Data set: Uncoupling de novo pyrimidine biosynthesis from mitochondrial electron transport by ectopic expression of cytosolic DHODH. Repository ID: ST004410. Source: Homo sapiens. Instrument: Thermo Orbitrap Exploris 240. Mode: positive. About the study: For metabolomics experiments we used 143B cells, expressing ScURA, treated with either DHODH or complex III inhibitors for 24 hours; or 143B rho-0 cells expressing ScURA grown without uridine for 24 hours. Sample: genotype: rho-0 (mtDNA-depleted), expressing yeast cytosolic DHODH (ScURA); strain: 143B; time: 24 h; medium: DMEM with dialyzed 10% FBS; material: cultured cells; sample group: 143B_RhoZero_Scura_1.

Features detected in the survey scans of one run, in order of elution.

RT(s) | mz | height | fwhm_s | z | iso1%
154 | 343.296 | 5.5e5 | 7 | 1 | 23
154 | 217.118 | 5.2e5 | 7 | - | -
154 | 150.055 | 4.8e5 | 4 | - | -
154 | 363.249 | 2.9e5 | 7 | - | -
154 | 321.202 | 2.7e5 | 7 | - | -
154 | 391.296 | 2.5e5 | 4 | - | -
154 | 203.103 | 2.3e5 | 6 | - | -
154 | 288.144 | 1.8e5 | 8 | - | -
154 | 99.055 | 1.2e5 | 8 | - | -
154 | 128.071 | 1.1e5 | 17 | - | -
154 | 115.087 | 1.0e5 | 7 | - | -
154 | 304.287 | 1.0e5 | 9 | - | -
155 | 141.066 | 9.8e5 | 8 | - | -
155 | 377.280 | 1.9e5 | 6 | - | -
155 | 117.066 | 1.3e5 | 7 | - | -
155 | 417.247 | 1.3e5 | 3 | - | -
156 | 213.123 | 3.6e5 | 7 | - | -
156 | 134.081 | 2.2e5 | 7 | - | -
156 | 276.160 | 1.2e5 | 7 | - | -
156 | 225.085 | 1.0e5 | 4 | - | -
156 | 144.982 | 8.8e4 | 198 | - | -
157 | 182.079 | 2.5e5 | 7 | - | -
157 | 194.102 | 2.1e5 | 7 | - | -
157 | 205.155 | 1.3e5 | 7 | - | -
160 | 403.361 | 1.2e5 | 23 | - | -
160 | 369.352 | 6.8e4 | 34 | - | -
160 | 156.981 | 1.4e5 | 60 | - | -
160 | 188.103 | 7.5e4 | 6 | - | -
160 | 181.122 | 6.3e4 | 59 | - | -
161 | 304.310 | 1.4e5 | 15 | - | -
161 | 145.097 | 1.0e5 | 9 | - | -
162 | 194.085 | 8.7e5 | 38 | - | -
162 | 402.358 | 4.4e5 | 29 | - | -
162 | 304.311 | 1.1e5 | 23 | - | -
162 | 304.291 | 1.1e5 | 27 | - | -
162 | 436.342 | 1.0e5 | 40 | - | -
163 | 184.097 | 5.1e5 | 7 | - | -
163 | 85.076 | 2.1e5 | 4 | - | -
164 | 306.307 | 4.0e5 | 34 | - | -
164 | 90.055 | 1.7e5 | 15 | - | -
164 | 270.316 | 1.1e5 | 24 | - | -
164 | 254.102 | 9.6e4 | 13 | - | -
165 | 220.102 | 1.3e5 | 10 | - | -
165 | 236.113 | 9.0e4 | 14 | - | -
165 | 377.146 | 7.8e4 | 12 | - | -
165 | 329.280 | 7.2e4 | 18 | - | -
166 | 305.171 | 1.4e5 | 13 | - | -
166 | 243.097 | 8.1e4 | 13 | - | -
166 | 171.138 | 6.3e4 | 91 | - | -
167 | 220.106 | 2.2e5 | 11 | - | -
167 | 680.481 | 1.2e5 | 34 | 1 | 40
167 | 339.228 | 8.0e4 | 16 | - | -
167 | 172.152 | 7.9e4 | 96 | - | -
167 | 331.202 | 7.2e4 | 49 | - | -
167 | 184.060 | 6.6e4 | 8 | - | -
168 | 258.074 | 6.3e5 | 13 | 1 | 10
168 | 164.092 | 6.2e5 | 10 | 1 | 8
168 | 453.188 | 5.2e5 | 16 | 1 | 25
168 | 221.115 | 5.2e5 | 11 | 1 | 10
168 | 264.082 | 4.3e5 | 19 | - | -
168 | 245.113 | 2.7e5 | 10 | 1 | 28
168 | 323.181 | 1.3e5 | 10 | - | -
168 | 277.140 | 9.1e4 | 8 | - | -
168 | 167.107 | 7.9e4 | 19 | - | -
168 | 278.160 | 7.3e4 | 12 | - | -
168 | 756.554 | 6.6e4 | 14 | - | -
168 | 178.123 | 6.5e4 | 47 | - | -
169 | 190.107 | 6.8e5 | 16 | - | -
169 | 195.123 | 5.4e5 | 4 | - | -
169 | 483.193 | 4.8e5 | 10 | 1 | 23
169 | 505.175 | 2.1e5 | 8 | - | -
169 | 475.170 | 1.6e5 | 16 | - | -
169 | 98.024 | 1.5e5 | 11 | - | -
169 | 187.108 | 1.5e5 | 12 | - | -
169 | 480.232 | 9.2e4 | 12 | - | -
169 | 253.116 | 8.1e4 | 13 | - | -
169 | 178.053 | 7.1e4 | 20 | - | -
169 | 780.553 | 7.0e4 | 25 | - | -
169 | 76.075 | 6.7e4 | 5 | - | -
170 | 90.055 | 2.6e5 | 11 | - | -
170 | 226.927 | 1.3e5 | 16 | - | -
170 | 259.202 | 1.2e5 | 16 | - | -
170 | 134.027 | 9.6e4 | 11 | - | -
170 | 60.525 | 6.6e4 | 8 | - | -
171 | 226.925 | 8.9e4 | 7 | - | -
171 | 362.059 | 7.1e4 | 15 | - | -
171 | 209.138 | 7.0e4 | 31 | - | -
171 | 139.123 | 6.7e4 | 21 | - | -
171 | 265.085 | 6.3e4 | 14 | - | -
172 | 152.071 | 1.6e5 | 12 | - | -
172 | 318.279 | 9.7e4 | 31 | - | -
172 | 283.165 | 9.5e4 | 26 | - | -
172 | 175.071 | 6.8e4 | 8 | - | -
172 | 224.149 | 6.4e4 | 20 | - | -
173 | 197.092 | 1.9e5 | 13 | - | -
173 | 306.122 | 1.1e5 | 18 | - | -
173 | 220.072 | 1.0e5 | 4 | - | -
173 | 306.264 | 8.0e4 | 21 | - | -
173 | 157.170 | 6.7e4 | 47 | - | -
173 | 304.074 | 9.2e4 | 19 | - | -
